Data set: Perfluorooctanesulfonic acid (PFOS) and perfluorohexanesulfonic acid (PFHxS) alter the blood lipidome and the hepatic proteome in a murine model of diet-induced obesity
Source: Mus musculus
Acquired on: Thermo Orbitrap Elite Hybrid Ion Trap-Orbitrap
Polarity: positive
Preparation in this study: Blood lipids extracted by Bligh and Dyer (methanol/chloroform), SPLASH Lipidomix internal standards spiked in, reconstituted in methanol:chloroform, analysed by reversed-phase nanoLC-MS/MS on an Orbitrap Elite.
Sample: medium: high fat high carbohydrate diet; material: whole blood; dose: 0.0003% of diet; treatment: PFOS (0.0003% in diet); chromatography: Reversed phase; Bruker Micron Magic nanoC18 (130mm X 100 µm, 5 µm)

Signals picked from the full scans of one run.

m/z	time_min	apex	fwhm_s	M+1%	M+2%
718.403	32.87	9.4e2	19	-	-
669.905	32.91	2.9e3	150	-	-
711.954	32.91	2.3e3	112	-	-
441.210	32.91	2.0e3	30	-	-
655.884	32.91	1.9e3	85	-	-
616.140	32.91	1.5e3	197	-	-
656.908	32.91	1.5e3	67	-	-
641.883	32.91	1.3e3	81	-	-
579.376	32.91	1.2e3	18	-	-
615.390	32.93	1.3e3	49	-	-
433.047	32.93	1.0e3	23	-	-
605.860	32.96	1.3e3	6	-	-
505.335	32.98	8.1e3	19	24	-
543.117	32.98	2.9e3	208	-	-
725.453	32.98	2.3e3	101	-	-
645.916	32.98	1.7e3	129	-	-
710.437	32.98	1.5e3	62	77	-
625.395	32.98	1.5e3	20	-	-
635.385	32.98	1.4e3	39	-	-
697.438	32.98	1.4e3	84	-	-
527.331	32.98	1.4e3	19	-	-
786.007	32.98	1.3e3	51	-	-
664.198	33.01	9.7e3	12	36	-
691.918	33.01	3.1e3	178	47	-
735.944	33.01	2.9e3	126	-	-
592.875	33.01	2.8e3	129	-	-
494.192	33.01	2.2e3	21	-	-
688.423	33.01	2.2e3	111	-	-
666.410	33.01	1.8e3	87	-	-
699.910	33.01	1.6e3	58	-	-
726.947	33.01	1.6e3	85	104	-
721.924	33.01	1.5e3	39	-	-
799.506	33.01	1.5e3	71	-	-
802.516	33.01	1.0e3	36	-	-
725.425	33.01	1.0e3	46	-	-
670.437	33.01	9.9e2	19	-	-
462.070	33.03	2.4e3	12	-	-
500.379	33.03	1.9e3	19	-	-
361.139	33.03	1.8e3	7	-	-
469.329	33.03	1.6e3	9	-	-
718.950	33.03	1.5e3	49	-	-
423.235	33.03	1.4e3	29	-	-
483.353	33.03	1.2e3	12	-	-
468.102	33.08	1.5e4	189	-	-
469.099	33.08	1.1e4	209	22	-
440.088	33.08	6.6e3	12	-	-
758.460	33.08	1.4e3	42	-	-
758.489	33.08	1.4e3	61	-	-
419.181	33.08	1.4e3	10	-	-
680.927	33.11	6.7e3	190	44	-
399.199	33.11	2.1e3	53	-	-
677.897	33.11	1.8e3	77	-	-
663.385	33.11	1.7e3	76	-	-
591.359	33.11	1.5e3	59	-	-
626.382	33.11	1.3e3	47	-	-
652.911	33.11	1.3e3	51	109	-
749.460	33.11	1.0e3	42	-	-
711.453	33.15	5.6e3	146	-	-
645.414	33.15	4.6e3	138	-	-
787.981	33.15	2.2e3	136	-	-
594.869	33.15	1.6e3	85	-	-
691.434	33.15	1.5e3	55	-	-
622.384	33.15	1.5e3	67	-	-
644.360	33.15	1.5e3	89	-	-
497.980	33.15	1.4e3	13	-	-
614.178	33.15	1.3e3	18	-	-
409.219	33.15	1.1e3	15	-	-
688.939	33.18	7.2e3	140	34	-
622.900	33.18	4.6e3	141	-	-
733.466	33.18	4.2e3	137	49	-
658.882	33.18	2.6e3	200	-	-
721.422	33.18	2.3e3	53	-	-
601.388	33.18	2.3e3	111	-	-
722.945	33.18	2.1e3	124	-	-
632.357	33.18	1.7e3	74	-	-
633.871	33.18	1.7e3	78	-	-
603.867	33.18	1.6e3	39	-	-
779.469	33.18	1.2e3	37	-	-
385.183	33.18	1.2e3	18	-	-
666.925	33.20	7.1e3	138	70	-
697.953	33.20	3.4e3	160	-	-
647.892	33.20	3.0e3	135	40	-
554.213	33.20	1.8e3	7	-	-
757.958	33.20	1.7e3	80	-	-
674.924	33.20	1.5e3	11	-	-
669.922	33.20	1.2e3	14	-	-
541.121	33.23	1.1e4	475	-	-
702.940	33.23	6.9e3	201	-	-
655.903	33.23	5.3e3	192	74	-
741.478	33.23	3.3e3	196	-	-
691.935	33.23	1.6e3	31	-	-
608.338	33.23	1.5e3	43	-	-
655.351	33.23	1.5e3	71	-	-
713.447	33.23	1.4e3	27	-	-
790.460	33.23	1.1e3	29	-	-
658.412	33.26	7.9e3	211	70	-
732.964	33.26	5.4e3	145	-	-
754.978	33.26	4.6e3	144	-	-
744.457	33.26	4.1e3	196	49	-
703.442	33.26	2.8e3	129	-	-
713.931	33.26	2.8e3	140	-	-
634.392	33.26	2.6e3	250	-	-
648.379	33.26	2.6e3	257	-	-
637.403	33.26	2.2e3	63	-	-
614.857	33.26	2.0e3	61	-	-
641.372	33.26	2.0e3	61	-	-
547.682	33.26	1.9e3	10	74	-
534.638	33.26	1.7e3	46	-	-
639.396	33.26	1.6e3	113	-	-
685.911	33.26	1.5e3	56	-	-
707.924	33.26	1.2e3	27	-	-
689.440	33.29	5.1e3	168	48	-
691.416	33.29	4.3e3	153	-	-
653.426	33.29	3.9e3	172	64	-
735.443	33.29	2.9e3	163	-	-
768.979	33.29	2.6e3	135	-	-
790.491	33.29	2.1e3	104	96	-
694.412	33.29	2.0e3	74	-	-
688.386	33.29	1.8e3	31	-	-
592.324	33.29	1.7e3	64	-	-
696.937	33.29	1.6e3	54	-	-
666.373	33.29	1.6e3	87	-	-
560.335	33.29	1.5e3	21	-	-
718.936	33.29	1.4e3	73	-	-
557.016	33.29	1.4e3	35	-	-
696.390	33.29	1.4e3	73	-	-
556.861	33.29	1.4e3	23	-	-
697.452	33.31	4.3e3	205	-	-
623.400	33.31	2.9e3	108	-	-
581.351	33.31	1.7e3	99	-	-
751.481	33.31	1.7e3	24	-	-
726.471	33.31	1.6e3	53	-	-
766.973	33.31	1.3e3	34	-	-
710.952	33.36	7.0e3	150	-	-
625.879	33.36	2.2e3	120	-	-
594.340	33.36	2.1e3	58	-	-
371.316	33.36	1.9e3	24	-	-
747.468	33.36	1.9e3	64	-	-
534.318	33.36	1.6e3	78	-	-
457.129	33.36	1.6e3	43	-	-
685.399	33.36	1.6e3	69	-	-
770.497	33.36	1.4e3	42	-	-
699.929	33.41	5.7e3	202	83	-
614.355	33.41	2.8e3	194	-	-
659.416	33.41	2.6e3	112	-	-
586.356	33.41	1.9e3	86	-	-
539.311	33.41	1.8e3	20	-	-
556.681	33.41	1.6e3	36	-	-
644.912	33.47	6.1e3	144	-	-
755.479	33.47	3.3e3	140	67	-
475.018	33.47	3.3e3	84	-	-
441.072	33.47	3.1e3	109	-	-
383.080	33.47	2.5e3	113	-	-
667.929	33.47	2.4e3	123	-	-
799.004	33.47	1.9e3	69	-	-
512.989	33.47	1.7e3	28	-	-
414.080	33.47	1.6e3	49	-	-
617.384	33.47	1.5e3	79	-	-
381.021	33.47	1.3e3	39	-	-
441.297	33.54	6.6e3	97	30	-
542.120	33.54	4.3e3	330	-	-
358.071	33.54	3.9e3	26	-	-
432.885	33.54	3.4e3	21	-	-
383.204	33.54	2.6e3	64	-	-
785.504	33.54	2.0e3	89	-	-
421.329	33.54	2.0e3	38	-	-
647.408	33.54	1.4e3	61	-	-
663.898	33.54	1.2e3	29	-	-
414.269	33.62	2.2e4	28	12	-
431.261	33.62	7.5e3	23	-	-
430.888	33.62	4.3e3	24	-	-
373.220	33.62	2.6e3	104	-	-
503.319	33.62	2.5e3	18	-	-
469.329	33.62	2.4e3	26	-	-
558.317	33.62	2.2e3	143	-	-
365.105	33.62	2.0e3	65	-	-
608.871	33.62	1.8e3	66	-	-
385.235	33.62	1.7e3	52	-	-
737.937	33.62	1.5e3	36	-	-
809.995	33.62	1.4e3	45	-	-
399.021	33.66	5.4e3	94	-	-
678.418	33.66	4.1e3	192	-	-
776.991	33.66	2.7e3	153	-	-
350.987	33.66	2.3e3	95	-	-
375.214	33.66	2.1e3	57	-	-
612.379	33.66	2.0e3	72	-	-
768.447	33.66	1.8e3	82	71	-
650.386	33.66	1.6e3	67	-	-
675.438	33.72	4.9e3	172	65	-
633.890	33.72	4.5e3	202	-	-
503.134	33.72	3.6e3	24	-	-
741.979	33.72	3.0e3	187	-	-
401.036	33.72	2.0e3	29	-	-
627.244	33.72	1.7e3	13	-	-
676.382	33.72	1.5e3	92	-	-
393.083	33.75	3.1e3	134	-	-
357.203	33.75	2.7e3	77	-	-
609.400	33.75	2.1e3	92	-	-
637.415	33.75	1.7e3	72	-	-
369.225	33.75	1.4e3	14	-	-
714.462	33.75	1.3e3	56	-	-
387.155	33.77	9.7e3	16	-	-
427.147	33.77	5.4e3	19	-	-
409.138	33.77	3.6e3	19	-	-
379.263	33.77	1.6e3	45	-	-
619.359	33.77	1.6e3	18	-	-
393.188	33.77	1.6e3	70	-	-
393.225	33.77	1.6e3	81	-	-
437.193	33.80	1.5e4	121	-	-
351.178	33.80	6.3e3	95	-	-
365.193	33.80	4.5e3	113	-	-
363.177	33.80	3.8e3	86	-	-
365.136	33.80	3.6e3	64	-	-
359.240	33.80	3.4e3	89	-	-
367.209	33.80	2.9e3	96	-	-
373.140	33.80	2.7e3	52	-	-
365.157	33.80	2.6e3	99	-	-
494.192	33.80	2.3e3	49	-	-
473.075	33.80	2.2e3	104	-	-
445.241	33.80	2.2e3	64	-	-
361.198	33.80	2.2e3	62	-	-
353.157	33.80	2.0e3	49	-	-
363.214	33.80	1.7e3	36	-	-
397.183	33.80	1.4e3	43	-	-
425.215	33.85	4.1e3	106	-	-
426.291	33.85	2.7e3	112	-	-
631.412	33.85	2.4e3	235	-	-
421.329	33.85	2.2e3	17	-	-
361.162	33.85	2.0e3	28	-	-
363.141	33.85	1.7e3	34	-	-
493.047	33.85	1.6e3	31	-	-
637.107	33.85	1.4e3	16	-	-
567.048	33.85	1.3e3	34	-	-
413.096	33.88	6.2e3	71	-	-
362.024	33.88	2.7e3	72	-	-
381.188	33.88	2.6e3	114	-	-
367.173	33.88	2.5e3	103	-	-
379.172	33.88	2.2e3	97	-	-
407.204	33.88	1.9e3	73	-	-
469.328	33.88	1.9e3	20	-	-
409.115	33.88	1.7e3	38	-	-
423.235	33.88	1.6e3	49	-	-
361.025	33.92	1.7e4	71	-	-
381.261	33.92	4.7e3	52	-	-
353.146	33.92	2.3e3	17	-	-
399.057	33.92	2.2e3	101	-	-
417.016	33.92	2.2e3	51	-	-
468.316	33.92	2.0e3	56	-	-
391.209	33.92	2.0e3	111	-	-
742.389	33.92	1.5e3	30	-	-
957.545	33.92	1.4e3	53	-	-
618.154	33.95	2.2e3	18	-	-
556.680	33.95	1.8e3	25	-	-
353.194	33.95	1.8e3	99	-	-
595.159	33.95	1.7e3	25	-	-
1045.598	33.95	1.7e3	15	-	-
546.078	33.95	1.5e3	19	-	-
605.857	33.95	1.5e3	15	-	-
486.303	33.97	3.4e3	7	-	-
501.109	33.97	2.8e3	7	-	-
375.178	33.97	2.0e3	38	-	-
383.156	33.97	2.0e3	14	-	-
536.201	33.97	1.9e3	6	-	-
481.156	33.97	1.6e3	79	-	-
829.438	33.97	1.5e3	36	-	-
373.199	33.97	1.5e3	12	-	-
696.388	33.97	1.3e3	9	-	-
360.027	33.99	2.2e4	71	-	-
455.225	33.99	6.5e3	9	-	-
556.172	33.99	6.0e3	162	-	-
527.664	33.99	1.8e3	63	-	-
610.311	33.99	1.7e3	20	-	-
415.069	34.02	4.1e3	101	-	-
427.194	34.02	3.0e3	46	-	-
361.234	34.02	2.1e3	90	-	-
705.435	34.02	2.1e3	92	-	-
644.398	34.02	1.8e3	95	-	-
548.347	34.02	1.7e3	22	-	-
757.956	34.02	1.5e3	12	-	-
353.173	34.04	1.2e4	8	-	-
555.176	34.04	9.2e3	162	-	-
351.214	34.04	5.2e3	69	-	-
542.005	34.04	2.2e3	91	-	-
578.873	34.04	1.9e3	118	-	-
780.457	34.04	1.7e3	83	-	-
367.136	34.08	1.5e4	11	-	-
425.287	34.08	1.3e4	126	-	-
389.251	34.08	1.0e4	14	-	-
636.900	34.08	4.6e3	183	-	-
611.877	34.08	3.1e3	171	-	-
512.655	34.08	2.6e3	94	71	-
700.933	34.08	2.3e3	135	-	-
355.245	34.08	2.2e3	157	-	-
409.220	34.08	2.0e3	74	-	-
670.407	34.08	1.8e3	123	-	-
637.402	34.08	1.6e3	20	-	-
533.006	34.08	1.6e3	55	-	-
520.316	34.08	1.5e3	22	-	-
375.155	34.13	2.3e4	13	-	-
374.113	34.13	1.2e4	13	-	-
441.152	34.13	1.0e4	13	-	-
537.149	34.13	3.5e3	154	-	-
600.886	34.13	2.9e3	193	-	-
481.816	34.13	2.6e3	144	-	-
352.267	34.13	2.6e3	81	-	-
421.220	34.13	2.1e3	109	-	-
525.841	34.13	2.1e3	15	-	-
415.211	34.13	1.7e3	81	-	-
560.334	34.13	1.6e3	44	-	-
397.275	34.13	1.5e3	51	-	-
353.230	34.18	6.6e3	29	-	-
357.144	34.18	4.6e3	22	-	-
552.329	34.18	3.7e3	97	-	-
371.316	34.18	3.2e3	32	-	-
395.259	34.18	2.7e3	101	-	-
603.364	34.18	2.2e3	120	-	-
379.209	34.18	1.9e3	63	-	-
403.981	34.18	1.9e3	32	-	-
497.979	34.18	1.9e3	23	-	-
448.781	34.18	1.8e3	90	-	-
357.260	34.18	1.8e3	49	-	-
437.790	34.18	1.7e3	25	-	-
369.125	34.18	1.6e3	19	-	-
463.130	34.26	3.2e4	26	22	13
393.014	34.26	1.6e4	40	-	-
501.077	34.26	1.0e4	15	-	-
389.112	34.26	8.7e3	45	-	-
371.327	34.26	8.5e3	51	23	-
375.097	34.26	6.2e3	20	-	-
353.040	34.26	5.6e3	51	-	-
473.039	34.26	5.4e3	60	-	-
480.157	34.26	4.3e3	145	-	-
373.081	34.26	4.2e3	164	-	-
405.224	34.26	3.8e3	113	-	-
427.059	34.26	3.0e3	37	-	-
470.794	34.26	2.7e3	168	-	-
459.803	34.26	2.2e3	168	-	-
394.290	34.26	2.2e3	27	-	-
389.230	34.26	2.1e3	48	-	-
536.832	34.26	2.1e3	43	-	-
373.104	34.26	1.9e3	66	-	-
440.268	34.26	1.7e3	34	-	-
391.109	34.26	1.6e3	22	-	-
449.167	34.33	1.1e4	34	-	-
371.240	34.33	6.6e3	21	-	-
527.330	34.33	2.1e3	91	-	-
471.096	34.33	1.7e3	48	-	-
365.266	34.33	1.7e3	43	-	-
443.151	34.41	5.4e3	33	-	-
596.143	34.41	5.0e3	13	-	-
563.375	34.41	4.7e3	22	-	-
766.470	34.41	2.8e3	140	-	-
592.342	34.41	2.2e3	125	-	-
490.088	34.41	2.2e3	185	-	-
614.856	34.41	1.8e3	50	-	-
512.343	34.41	1.7e3	36	-	-
554.175	34.47	2.5e4	157	-	-
721.942	34.47	6.1e3	187	-	-
677.916	34.47	5.9e3	200	33	-
359.070	34.47	2.3e3	98	-	-
350.145	34.47	2.0e3	25	-	-
502.292	34.52	2.5e3	131	-	-
557.172	34.52	2.3e3	146	-	-
746.935	34.52	2.3e3	140	-	-
546.079	34.52	2.0e3	35	-	-
651.390	34.52	1.5e3	10	-	-
407.241	34.54	4.1e3	116	-	-
788.483	34.54	2.1e3	117	-	-
370.314	34.54	2.1e3	54	-	-
369.188	34.54	1.9e3	106	-	-
637.402	34.57	1.6e3	13	-	-
415.087	34.63	2.9e3	98	-	-
777.492	34.63	2.5e3	128	-	-
636.869	34.63	2.4e3	250	-	-
768.946	34.63	1.9e3	29	-	-
785.503	34.63	1.6e3	15	-	-
472.060	34.63	1.6e3	45	-	-
698.467	34.66	7.1e3	254	-	-
426.160	34.66	2.6e3	10	-	-
763.992	34.66	2.2e3	132	-	-
403.280	34.66	1.7e3	10	-	-
501.086	34.72	4.4e3	89	-	-
432.885	34.72	2.2e3	31	-	-
631.914	34.72	1.9e3	123	-	-
404.961	34.72	1.6e3	75	-	-
494.191	34.72	1.6e3	8	-	-
415.281	34.72	1.5e3	17	-	-
504.118	34.74	2.5e4	10	26	-
576.328	34.74	2.5e3	144	-	-
702.211	34.74	1.8e3	27	-	-
371.163	34.74	1.7e3	17	-	-
611.248	34.77	9.8e3	22	35	-
521.256	34.81	2.0e3	109	-	-
583.254	34.83	2.0e3	7	-	-
692.405	34.86	3.6e3	214	-	-
475.287	34.86	2.3e3	52	-	-
786.519	34.92	1.1e4	180	-	-
525.287	34.92	4.1e3	111	-	-
583.845	34.92	3.5e3	18	-	-
581.366	34.92	2.8e3	68	-	-
